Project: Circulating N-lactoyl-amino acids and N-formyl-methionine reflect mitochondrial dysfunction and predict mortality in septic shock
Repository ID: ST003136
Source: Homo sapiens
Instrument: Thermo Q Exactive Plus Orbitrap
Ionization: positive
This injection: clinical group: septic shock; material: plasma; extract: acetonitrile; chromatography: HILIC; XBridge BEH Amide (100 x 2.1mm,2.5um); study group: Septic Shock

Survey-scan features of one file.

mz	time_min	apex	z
392.288	2.28	4.6e4	-
177.066	2.30	7.9e5	-
130.086	2.30	4.9e5	-
542.322	2.30	2.5e5	1
261.089	2.30	2.1e5	-
178.086	2.30	1.3e5	-
483.327	2.30	1.2e5	-
246.181	2.30	8.5e4	-
533.174	2.30	7.4e4	-
122.096	2.30	6.0e4	-
350.136	2.30	5.8e4	-
141.066	2.30	5.7e4	-
153.075	2.30	5.1e4	-
581.264	2.30	4.5e4	-
153.073	2.32	1.5e5	-
108.044	2.32	1.1e5	-
175.048	2.36	1.2e6	1
154.050	2.36	1.1e6	1
116.071	2.36	9.5e5	1
241.093	2.36	4.0e5	-
534.295	2.36	2.9e5	1
554.393	2.36	2.1e5	1
526.293	2.36	1.7e5	1
496.302	2.36	1.6e5	-
259.177	2.36	1.5e5	-
496.310	2.36	1.4e5	-
127.087	2.36	1.4e5	-
251.128	2.36	1.3e5	-
337.176	2.36	1.2e5	-
384.274	2.36	1.2e5	-
508.376	2.36	1.2e5	1
580.261	2.36	1.2e5	-
191.022	2.36	9.0e4	-
147.003	2.36	8.1e4	-
279.159	2.36	7.5e4	-
103.039	2.36	7.0e4	-
223.105	2.36	7.0e4	-
267.097	2.36	5.4e4	-
562.250	2.36	5.4e4	-
305.186	2.38	1.2e6	1
597.287	2.38	7.5e5	1
494.324	2.38	5.1e5	1
478.293	2.38	4.6e5	1
502.292	2.38	4.0e5	1
482.324	2.38	3.7e5	-
338.232	2.38	3.4e5	1
454.293	2.38	2.7e5	1
151.062	2.38	2.4e5	-
448.306	2.38	2.2e5	1
468.308	2.38	2.1e5	-
194.081	2.38	2.0e5	-
329.252	2.38	1.9e5	-
482.360	2.38	1.8e5	1
274.183	2.38	1.4e5	-
218.150	2.38	1.4e5	-
162.055	2.38	1.3e5	-
119.086	2.38	1.3e5	-
336.120	2.38	1.2e5	-
483.297	2.38	1.1e5	-
176.071	2.38	8.6e4	-
178.069	2.38	8.6e4	-
350.232	2.38	8.3e4	-
224.067	2.38	7.4e4	-
595.349	2.38	6.5e4	-
602.243	2.38	6.4e4	-
238.107	2.38	6.1e4	-
561.306	2.38	6.0e4	-
500.276	2.38	5.7e4	-
263.075	2.38	5.2e4	-
350.244	2.38	4.9e4	-
600.283	2.38	4.9e4	-
269.059	2.38	4.7e4	-
408.132	2.38	4.7e4	-
416.316	2.40	1.2e6	1
180.102	2.40	8.5e5	1
363.239	2.40	3.8e5	1
200.997	2.40	2.1e5	-
386.290	2.40	2.1e5	1
177.112	2.40	1.8e5	-
504.276	2.40	1.3e5	1
462.267	2.40	1.3e5	1
104.992	2.40	1.2e5	-
251.077	2.40	1.1e5	-
335.160	2.40	9.6e4	-
388.306	2.40	9.2e4	-
148.097	2.40	8.9e4	-
147.077	2.40	8.0e4	-
137.046	2.40	6.9e4	-
168.077	2.40	5.3e4	-
207.113	2.40	5.2e4	-
235.174	2.40	5.0e4	-
185.092	2.40	4.7e4	-
143.082	2.40	4.6e4	-
480.309	2.42	2.7e5	1
157.097	2.42	2.4e5	-
129.066	2.42	1.8e5	-
112.051	2.42	1.5e5	-
95.024	2.42	1.3e5	-
84.044	2.42	1.2e5	-
293.186	2.42	9.8e4	-
115.087	2.42	8.3e4	-
94.065	2.42	8.2e4	-
134.081	2.42	7.2e4	-
279.170	2.42	6.1e4	-
504.307	2.42	4.7e4	-
593.333	2.44	2.3e5	1
109.032	2.44	1.4e5	-
199.094	2.44	8.5e4	-
416.267	2.44	5.7e4	-
512.320	2.44	5.4e4	-
145.097	2.47	1.0e6	1
128.071	2.47	2.0e5	-
141.004	2.47	7.5e4	-
190.155	2.47	4.8e4	-
167.079	2.49	8.4e5	-
574.316	2.51	8.5e4	1
203.150	2.51	6.0e4	-
327.168	2.53	2.6e5	1
476.348	2.53	7.2e4	-
262.159	2.55	5.1e5	1
302.233	2.55	5.1e5	-
86.096	2.55	2.3e5	-
183.053	2.55	7.7e4	-
368.134	2.55	6.6e4	-
162.986	2.55	6.2e4	-
343.142	2.55	5.0e4	-
120.081	2.55	4.7e4	-
208.097	2.57	6.2e4	-
121.068	2.57	5.5e4	-
111.020	2.59	2.0e5	-
112.018	2.59	8.0e4	-
102.066	2.61	8.3e5	1
122.069	2.61	1.4e5	-
81.045	2.61	1.3e5	-
85.028	2.61	1.0e5	-
83.022	2.61	4.5e4	-
312.217	2.63	1.1e6	1
195.116	2.63	1.4e5	-
615.315	2.63	1.3e5	1
90.037	2.63	1.1e5	-
132.048	2.63	9.7e4	-
303.236	2.63	8.1e4	-
330.227	2.63	7.8e4	-
108.048	2.63	6.1e4	-
234.043	2.63	6.0e4	-
201.123	2.63	5.7e4	-
488.277	2.63	5.1e4	-
613.300	2.63	4.9e4	-
450.321	2.65	5.6e5	1
356.243	2.65	3.6e5	1
336.217	2.65	2.0e5	-
188.014	2.65	1.6e5	-
360.274	2.65	1.4e5	1
171.088	2.65	1.4e5	-
473.307	2.65	6.3e4	-
463.232	2.65	4.7e4	-
199.083	2.67	6.4e5	1
358.259	2.67	5.8e5	1
300.217	2.67	4.2e5	1
432.311	2.67	2.9e5	1
221.065	2.67	2.8e5	1
526.265	2.67	2.7e5	1
211.119	2.67	1.6e5	-
533.325	2.67	1.6e5	1
208.111	2.67	1.0e5	-
237.038	2.67	8.5e4	-
517.218	2.67	8.4e4	1
247.108	2.67	8.3e4	-
495.222	2.67	8.3e4	-
113.071	2.67	8.0e4	-
180.088	2.67	7.2e4	-
218.007	2.67	6.8e4	-
313.153	2.67	6.3e4	-
231.117	2.67	6.3e4	-
516.299	2.67	5.2e4	-
304.174	2.67	4.8e4	-
167.093	2.69	6.7e5	1
116.071	2.69	3.1e5	1
85.028	2.69	1.2e5	-
209.065	2.69	9.0e4	-
248.168	2.69	6.6e4	-
881.756	2.69	4.8e4	1
218.048	2.69	4.7e4	-
318.170	2.71	7.1e5	1
267.077	2.71	1.9e5	1
142.061	2.73	4.1e5	1
306.149	2.73	1.9e5	1
482.181	2.73	1.2e5	1
291.253	2.73	8.7e4	-
199.108	2.73	6.8e4	-
303.149	2.73	5.7e4	-
283.051	2.73	5.4e4	-
144.927	2.73	5.2e4	-
245.095	2.75	1.6e5	-
290.230	2.75	5.4e4	-
257.101	2.75	4.5e4	-
271.165	2.77	3.5e5	-
235.119	2.77	2.5e5	1
168.063	2.77	8.6e4	-
166.086	2.77	4.9e4	-
204.134	2.79	3.2e5	1
301.155	2.79	1.7e5	-
312.207	2.79	1.7e5	-
291.171	2.79	1.1e5	1
291.222	2.79	1.1e5	-
189.056	2.79	9.2e4	-
212.103	2.79	7.5e4	-
512.337	2.79	6.6e4	-
310.187	2.79	5.8e4	-
154.053	2.86	3.9e5	1
167.074	2.86	2.3e5	1
192.009	2.86	1.6e5	-
234.085	2.86	6.0e4	-
176.035	2.88	2.1e5	-
183.074	2.88	8.0e4	-
198.062	2.88	6.9e4	-
212.107	2.88	6.0e4	-
174.055	2.88	4.8e4	-
140.082	2.90	6.3e5	1
132.987	2.90	1.4e5	-
224.029	2.90	1.2e5	-
135.997	2.90	9.6e4	-
105.066	2.90	6.6e4	-
472.303	2.92	1.9e5	-
522.173	2.92	1.3e5	-
310.195	2.92	1.1e5	-
194.085	2.92	5.4e4	-
272.169	2.92	5.1e4	-
265.116	2.92	4.5e4	-
314.171	2.92	4.5e4	-
143.082	2.94	1.5e5	-
334.165	2.94	1.1e5	-
100.039	2.94	6.9e4	-
139.048	2.94	6.7e4	-
188.054	2.94	4.9e4	-
166.072	2.96	2.7e5	-
180.066	2.96	1.6e5	-
218.081	2.96	1.2e5	-
107.967	2.96	1.2e5	-
173.078	2.96	6.0e4	-
324.059	2.98	8.7e5	1
321.060	2.98	5.2e5	1
112.051	2.98	5.2e5	1
137.071	2.98	5.0e5	-
293.147	2.98	2.0e5	-
141.139	2.98	1.2e5	-
359.124	2.98	1.1e5	-
185.092	2.98	1.1e5	-
197.084	2.98	1.1e5	-
528.262	2.98	9.6e4	1
101.071	2.98	7.0e4	-
145.076	2.98	6.6e4	-
189.074	2.98	6.4e4	-
283.104	3.00	1.0e6	1
341.157	3.00	6.4e5	1
136.062	3.00	2.9e5	-
479.229	3.00	1.1e5	1
430.295	3.00	1.1e5	1
344.156	3.00	9.2e4	-
245.186	3.00	5.9e4	-
135.092	3.00	5.5e4	-
187.108	3.00	4.8e4	-
587.182	3.00	4.6e4	-
590.181	3.02	5.4e4	-
246.109	3.05	1.1e6	1
202.180	3.05	5.6e5	1
386.124	3.05	6.2e4	-
199.001	3.07	4.8e5	1
122.081	3.07	3.9e5	-
262.012	3.07	3.2e5	1
583.255	3.07	2.9e5	-
121.065	3.07	2.3e5	-
201.022	3.07	1.6e5	-
128.954	3.07	1.6e5	-
240.030	3.07	1.1e5	-
531.220	3.07	8.5e4	1
198.058	3.07	4.9e4	-
457.071	3.07	4.6e4	-
279.132	3.09	2.0e5	-
104.992	3.09	1.8e5	-
305.197	3.09	1.7e5	-
441.124	3.09	1.0e5	-
157.975	3.09	9.1e4	-
202.086	3.09	8.7e4	-
277.986	3.09	8.0e4	-
317.056	3.09	5.6e4	-
269.126	3.09	5.5e4	-
175.002	3.11	9.0e5	-
295.066	3.11	4.2e5	-
308.184	3.11	2.0e5	-
414.300	3.11	1.9e5	-
767.349	3.11	1.6e5	-
174.103	3.11	1.6e5	-
181.010	3.11	1.4e5	-
200.054	3.11	1.4e5	-
259.075	3.11	7.0e4	-
160.025	3.11	6.8e4	-
110.071	3.11	5.1e4	-
284.062	3.11	4.9e4	-
182.104	3.13	4.8e5	-
421.147	3.13	3.8e5	1
257.149	3.13	3.7e5	1
138.043	3.13	3.5e5	-
75.055	3.13	1.9e5	-
226.069	3.13	1.9e5	-
302.162	3.13	1.5e5	-
167.120	3.13	1.1e5	-
115.054	3.13	8.8e4	-
149.109	3.13	8.6e4	-
759.287	3.13	8.4e4	-
195.099	3.13	7.9e4	-
437.120	3.13	7.6e4	-
111.092	3.13	6.5e4	-
188.092	3.13	6.3e4	-
381.154	3.13	5.1e4	-
749.515	3.15	3.7e5	1
188.071	3.15	3.6e5	-
490.207	3.15	3.4e5	1
80.948	3.15	3.0e5	-
190.050	3.15	2.7e5	-
133.089	3.15	1.9e5	-
117.070	3.15	1.9e5	-
125.071	3.15	1.7e5	-
325.017	3.15	1.7e5	-
105.034	3.15	1.5e5	-
273.084	3.15	1.4e5	-
402.285	3.15	1.2e5	-
96.922	3.15	1.1e5	-
120.044	3.15	9.6e4	-
181.061	3.15	9.5e4	-
96.044	3.15	5.8e4	-
512.267	3.15	5.5e4	-
257.113	3.17	9.1e5	1
279.181	3.17	5.2e5	-
396.162	3.17	4.7e5	-
138.055	3.17	4.0e5	-
274.201	3.17	2.7e5	-
186.076	3.17	2.4e5	-
765.333	3.17	2.4e5	-
296.164	3.17	2.2e5	-
82.945	3.17	1.6e5	-
399.162	3.17	1.6e5	-
251.102	3.17	1.3e5	-
99.055	3.17	1.2e5	-
768.352	3.17	1.2e5	-
114.107	3.19	1.2e6	-
134.096	3.19	3.5e5	-
245.077	3.19	3.2e5	-
360.202	3.19	2.3e5	-
512.224	3.19	2.3e5	-
481.218	3.19	1.8e5	-
287.139	3.19	1.3e5	-
332.243	3.21	1.0e6	1
603.265	3.21	4.1e5	-
152.022	3.23	9.7e5	-
307.065	3.23	6.4e5	-
155.093	3.23	3.0e5	-
170.092	3.23	2.3e5	-
194.006	3.23	1.9e5	-
258.108	3.23	1.3e5	-
86.071	3.25	4.5e5	-
440.243	3.26	1.2e6	1
309.063	3.26	2.2e5	-
256.300	3.26	2.0e5	-
71.048	3.26	1.3e5	-
112.050	3.28	4.2e5	-
99.043	3.28	4.1e5	-
124.087	3.28	3.8e5	-
371.167	3.28	3.6e5	-
330.227	3.30	7.0e5	-
226.082	3.30	6.2e5	-
114.733	3.30	4.2e5	-
279.131	3.30	3.1e5	-
302.196	3.30	2.3e5	-
604.268	3.30	2.1e5	-
591.264	3.30	1.8e5	-
72.044	3.30	1.3e5	-
102.066	3.30	1.2e5	-
86.071	3.32	5.0e5	-
113.404	3.32	3.6e5	-
425.189	3.32	2.9e5	-
370.208	3.32	2.3e5	-
86.096	3.32	1.6e5	-
475.171	3.32	1.2e5	-
100.076	3.34	3.3e5	-
82.945	3.34	1.4e5	-
79.228	3.34	1.1e5	-
284.185	3.36	5.5e5	1
356.192	3.36	2.1e5	-
287.139	3.38	1.5e5	-
96.922	3.38	9.4e4	-
181.086	3.38	7.5e4	-
328.212	3.38	7.3e4	-
312.130	3.40	7.9e5	1
142.086	3.40	5.8e5	-
156.077	3.40	2.5e5	-
478.208	3.40	1.6e5	-
269.074	3.40	1.5e5	-
426.321	3.40	1.1e5	-
167.045	3.40	9.3e4	-
